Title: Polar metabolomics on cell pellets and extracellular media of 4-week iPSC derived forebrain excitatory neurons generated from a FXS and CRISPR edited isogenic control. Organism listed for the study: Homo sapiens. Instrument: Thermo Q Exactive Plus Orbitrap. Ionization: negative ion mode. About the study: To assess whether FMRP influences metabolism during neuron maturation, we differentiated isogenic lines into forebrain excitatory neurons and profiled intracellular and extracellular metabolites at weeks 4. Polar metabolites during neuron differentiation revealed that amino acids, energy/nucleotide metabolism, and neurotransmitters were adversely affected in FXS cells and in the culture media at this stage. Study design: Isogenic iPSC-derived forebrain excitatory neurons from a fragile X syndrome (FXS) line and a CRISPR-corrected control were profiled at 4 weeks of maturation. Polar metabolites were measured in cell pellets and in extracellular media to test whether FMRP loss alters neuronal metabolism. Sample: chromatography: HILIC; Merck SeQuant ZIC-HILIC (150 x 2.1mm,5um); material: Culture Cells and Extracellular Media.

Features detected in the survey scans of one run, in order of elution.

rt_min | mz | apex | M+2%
10.72 | 94.003 | 8.7e4 | -
10.72 | 191.093 | 7.8e4 | -
10.72 | 196.062 | 7.8e4 | -
10.75 | 121.028 | 3.8e5 | -
10.75 | 232.883 | 1.5e5 | -
10.75 | 330.842 | 1.2e5 | -
10.75 | 183.067 | 1.1e5 | -
10.75 | 135.067 | 9.5e4 | -
10.75 | 230.104 | 7.7e4 | -
10.77 | 97.958 | 5.5e5 | -
10.77 | 314.865 | 2.7e5 | 20
10.77 | 195.926 | 2.7e5 | -
10.77 | 218.905 | 2.1e5 | -
10.77 | 254.894 | 1.7e5 | -
10.77 | 176.932 | 1.3e5 | -
10.77 | 434.814 | 1.2e5 | 35
10.77 | 215.009 | 8.7e4 | -
10.79 | 196.931 | 3.6e5 | -
10.79 | 176.916 | 3.5e5 | -
10.79 | 236.884 | 1.9e5 | -
10.79 | 314.877 | 1.4e5 | -
10.79 | 216.897 | 8.3e4 | -
10.82 | 336.859 | 5.9e5 | 16
10.82 | 118.941 | 5.5e5 | -
10.82 | 136.051 | 5.3e5 | -
10.82 | 136.939 | 1.3e5 | -
10.82 | 175.936 | 1.2e5 | -
10.82 | 352.833 | 8.2e4 | -
10.84 | 96.968 | 6.0e5 | -
10.84 | 118.040 | 5.9e5 | -
10.84 | 171.067 | 5.0e5 | -
10.84 | 133.040 | 2.0e5 | -
10.84 | 456.809 | 1.9e5 | -
10.84 | 119.060 | 1.3e5 | -
10.84 | 174.067 | 1.3e5 | -
10.84 | 228.089 | 1.1e5 | -
10.84 | 169.051 | 1.0e5 | -
10.84 | 158.071 | 9.6e4 | -
10.84 | 142.040 | 8.7e4 | -
10.84 | 176.046 | 8.1e4 | -
10.87 | 138.970 | 4.7e5 | -
10.87 | 96.962 | 3.1e5 | -
10.87 | 133.059 | 8.7e4 | -
10.87 | 238.892 | 1.5e5 | -
10.89 | 118.941 | 5.7e5 | -
10.89 | 101.060 | 2.4e5 | -
10.89 | 260.874 | 8.0e4 | -
10.91 | 252.915 | 4.2e5 | -
10.91 | 270.926 | 2.0e5 | -
10.91 | 158.934 | 1.8e5 | -
10.91 | 111.008 | 1.6e5 | -
10.91 | 348.903 | 1.2e5 | -
10.94 | 78.958 | 3.6e5 | -
10.94 | 136.051 | 3.4e5 | -
10.94 | 311.169 | 3.2e5 | 1
10.94 | 170.996 | 1.9e5 | -
10.94 | 216.918 | 1.6e5 | -
10.94 | 173.008 | 1.4e5 | -
10.94 | 297.153 | 1.3e5 | -
10.94 | 129.018 | 1.2e5 | -
10.94 | 238.901 | 8.7e4 | -
10.94 | 325.185 | 2.9e5 | -
10.94 | 265.148 | 1.2e5 | -
10.94 | 339.200 | 1.0e5 | 3
10.96 | 174.946 | 9.1e4 | -
10.99 | 235.954 | 8.0e4 | -
11.01 | 131.035 | 7.0e5 | -
11.01 | 122.035 | 6.6e5 | -
11.01 | 134.035 | 5.6e5 | -
11.01 | 130.040 | 4.9e5 | -
11.01 | 133.051 | 4.4e5 | -
11.01 | 90.008 | 4.2e5 | -
11.01 | 159.067 | 3.8e5 | -
11.01 | 175.062 | 3.4e5 | -
11.01 | 93.008 | 3.2e5 | -
11.01 | 189.078 | 3.0e5 | -
11.01 | 193.035 | 2.8e5 | -
11.01 | 172.062 | 2.4e5 | -
11.01 | 187.062 | 2.3e5 | -
11.01 | 202.073 | 2.3e5 | -
11.01 | 160.051 | 2.3e5 | -
11.01 | 177.077 | 2.2e5 | -
11.01 | 149.046 | 2.2e5 | -
11.01 | 198.078 | 2.2e5 | -
11.01 | 146.035 | 1.9e5 | -
11.01 | 173.046 | 1.9e5 | -
11.01 | 216.089 | 1.5e5 | -
11.01 | 158.046 | 1.4e5 | -
11.01 | 201.078 | 1.4e5 | -
11.01 | 150.030 | 1.4e5 | -
11.01 | 190.073 | 1.4e5 | -
11.01 | 196.062 | 1.3e5 | -
11.01 | 123.019 | 1.2e5 | -
11.01 | 178.061 | 1.1e5 | -
11.01 | 89.013 | 1.1e5 | -
11.01 | 200.094 | 1.0e5 | -
11.01 | 208.934 | 1.0e5 | -
11.01 | 212.094 | 9.9e4 | -
11.01 | 225.089 | 9.7e4 | -
11.01 | 161.082 | 9.7e4 | -
